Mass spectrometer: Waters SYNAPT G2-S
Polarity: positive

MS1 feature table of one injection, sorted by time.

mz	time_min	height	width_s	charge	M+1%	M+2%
908.146	22.07	1.1e3	8	-	-	-
333.335	22.08	7.0e2	35	-	-	-
348.327	22.08	2.9e3	8	-	-	-
434.246	22.08	6.4e2	2	-	-	-
455.550	22.08	5.5e2	1	-	-	-
588.378	22.08	5.4e2	5	-	-	-
410.291	22.09	6.0e2	5	2	39	-
872.150	22.09	8.3e3	22	-	-	-
434.239	22.10	6.8e2	3	-	-	-
614.484	22.10	4.9e2	13	-	-	-
888.167	22.10	1.4e3	5	-	-	-
887.169	22.12	3.2e3	23	-	-	-
836.139	22.12	5.3e2	2	-	-	-
433.260	22.12	5.2e2	2	-	-	-
894.132	22.12	7.9e2	6	-	-	-
355.071	22.12	5.8e2	9	-	-	-
111.092	22.13	5.8e2	2	-	-	-
462.560	22.13	5.6e2	1	2	34	-
633.398	22.13	5.2e2	3	-	-	-
407.222	22.13	6.1e2	7	-	-	-
473.827	22.13	6.7e2	4	-	-	-
886.166	22.14	1.0e4	24	-	-	-
489.409	22.14	1.2e3	19	-	-	-
854.177	22.15	5.4e2	2	-	-	-
308.296	22.15	5.0e2	3	-	-	-
466.319	22.15	4.8e2	3	-	-	-
478.263	22.16	6.0e2	6	-	-	-
351.195	22.17	8.6e2	13	-	-	-
434.238	22.17	6.6e2	2	1	33	-
874.153	22.19	1.2e3	7	-	-	-
633.389	22.19	7.4e2	8	-	-	-
888.169	22.19	1.0e3	7	-	-	-
507.319	22.19	6.2e2	3	-	-	-
908.147	22.20	8.9e2	7	-	-	-
874.169	22.24	5.9e2	6	-	-	-
463.248	22.26	7.4e2	10	1	32	-
309.327	22.26	7.8e2	10	-	-	-
371.102	22.26	5.6e2	6	-	-	-
570.458	22.26	5.2e2	9	-	-	-
853.190	22.27	8.8e2	4	1	18	-
410.293	22.29	5.2e2	3	-	-	-
633.393	22.30	5.0e2	8	-	-	-
450.819	22.30	6.6e2	1	-	-	-
434.242	22.31	6.5e2	2	-	-	-
425.076	22.32	6.1e2	1	-	-	-
874.165	22.32	5.7e2	1	1	35	-
466.318	22.34	4.8e2	9	-	-	-
433.255	22.37	5.3e2	9	-	-	-
463.248	22.39	8.1e2	10	-	-	-
434.240	22.40	4.9e2	9	-	-	-
434.241	22.50	6.1e2	4	-	-	-
478.265	22.51	6.2e2	4	1	42	-
395.262	22.53	6.2e2	1	-	-	-
477.264	22.54	2.1e3	43	-	-	-
836.143	22.56	5.1e2	2	-	-	-
434.239	22.60	6.2e2	3	-	-	-
836.150	22.62	5.0e2	6	-	-	-
407.222	22.63	6.2e2	7	-	-	-
872.149	22.64	9.9e2	6	-	-	-
838.172	22.66	5.7e2	1	-	-	-
852.169	22.68	6.4e2	1	-	-	-
432.254	22.79	1.4e3	21	-	-	-
886.166	22.80	7.4e2	5	-	-	-
381.287	22.85	5.8e2	4	-	-	-
838.170	22.86	5.8e2	2	-	-	-
434.241	22.87	5.7e2	3	-	-	-
838.157	22.89	5.0e2	2	-	-	-
463.249	22.91	5.6e2	7	-	-	-
850.167	22.94	5.1e2	3	-	-	-
351.196	23.03	9.4e2	7	-	-	-
886.170	23.08	4.8e2	2	-	-	-
463.250	23.11	5.5e2	3	1	36	-
407.223	23.11	5.1e2	6	-	-	-
279.094	23.19	4.9e2	1	-	-	-
432.256	23.39	5.4e2	5	-	-	-
433.236	23.40	6.0e2	2	-	-	-
477.266	23.41	5.4e2	2	-	-	-
432.252	23.61	5.1e2	5	-	-	-
229.051	24.11	5.4e2	5	-	-	-
229.051	24.56	4.9e2	3	-	-	-
